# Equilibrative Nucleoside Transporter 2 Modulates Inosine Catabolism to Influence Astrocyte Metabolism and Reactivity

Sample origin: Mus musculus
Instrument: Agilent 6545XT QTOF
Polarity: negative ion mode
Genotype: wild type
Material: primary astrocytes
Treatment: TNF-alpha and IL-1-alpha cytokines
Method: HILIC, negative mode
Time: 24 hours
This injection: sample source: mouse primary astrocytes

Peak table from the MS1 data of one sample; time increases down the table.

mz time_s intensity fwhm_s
85.0 8 3.0e2 5
78.9 15 2.6e2 3
80.9 17 3.5e2 13
136.9 19 2.9e2 5
69.0 20 3.0e2 8
78.9 20 2.9e2 3
80.9 38 2.8e2 6
73.0 39 3.5e2 4
99.0 39 3.2e2 4
283.3 40 2.7e2 7
117.0 42 3.1e2 11
78.9 44 3.1e2 2
73.0 45 3.5e2 6
234.0 45 3.0e2 5
99.0 47 3.0e2 2
69.0 65 3.4e2 3
239.0 76 3.4e2 2
148.0 90 3.3e2 5
115.0 92 3.5e2 6
355.0 93 3.0e2 6
69.0 104 2.7e2 9
217.0 108 3.0e2 4
72.0 113 3.3e2 3
208.9 128 3.2e2 2
175.1 130 3.6e2 3
118.0 130 3.6e2 3
95.0 134 3.2e2 3
71.0 134 3.4e2 3
201.0 144 3.2e2 10
340.1 151 3.2e2 2
74.0 155 3.5e2 2
365.1 156 2.8e2 2
141.0 160 3.3e2 3
122.0 163 3.5e2 14
257.9 173 3.6e2 6
157.0 177 3.1e2 8
202.0 179 3.4e2 3
67.0 180 3.1e2 4
173.0 180 2.9e2 7
257.9 181 2.7e2 4
107.0 183 2.4e2 3
287.0 183 2.6e2 7
175.0 188 3.5e2 5
157.0 188 2.6e2 6
197.0 190 3.5e2 8
644.8 198 3.3e2 2
952.7 200 3.4e2 2
903.7 200 3.1e2 3
787.8 200 2.8e2 3
143.0 200 2.8e2 4
1274.7 202 3.5e2 11
1010.8 203 3.4e2 8
885.8 204 3.1e2 7
991.8 210 2.9e2 9
1335.7 211 2.8e2 7
1256.7 212 2.9e2 6
1010.8 213 2.6e2 3
1087.8 214 2.8e2 4
1238.7 215 3.0e2 16
1237.2 217 2.8e2 6
1140.7 219 3.5e2 16
1332.7 219 3.0e2 11
1236.2 219 2.9e2 5
768.8 224 3.4e2 3
437.9 224 3.0e2 3
1120.8 225 3.5e2 3
1165.0 228 3.0e2 2
838.0 228 2.4e2 2
1083.0 229 3.5e2 3
1026.0 229 3.0e2 2
556.9 233 2.8e2 3
434.9 233 2.6e2 2
458.9 234 3.3e2 5
115.0 237 3.2e2 9
154.9 242 3.1e2 5
146.0 246 3.2e2 3
154.9 247 3.4e2 5
173.0 248 2.9e2 6
201.0 250 2.8e2 8
131.0 253 3.6e2 3
255.2 254 3.2e2 3
536.1 255 3.4e2 4
236.9 255 3.3e2 6
173.0 258 2.8e2 9
272.1 269 3.3e2 2
255.2 285 3.3e2 6
217.0 288 3.5e2 27
78.0 296 2.7e2 5
61.0 312 3.5e2 2
217.0 317 3.1e2 5
134.0 318 3.5e2 2
154.0 325 3.5e2 3
412.9 326 3.5e2 3
526.8 326 3.3e2 4
338.9 326 2.8e2 4
259.0 328 3.2e2 2
196.9 328 3.3e2 5
198.9 328 3.1e2 9
294.0 347 3.6e2 11
435.1 352 3.3e2 6
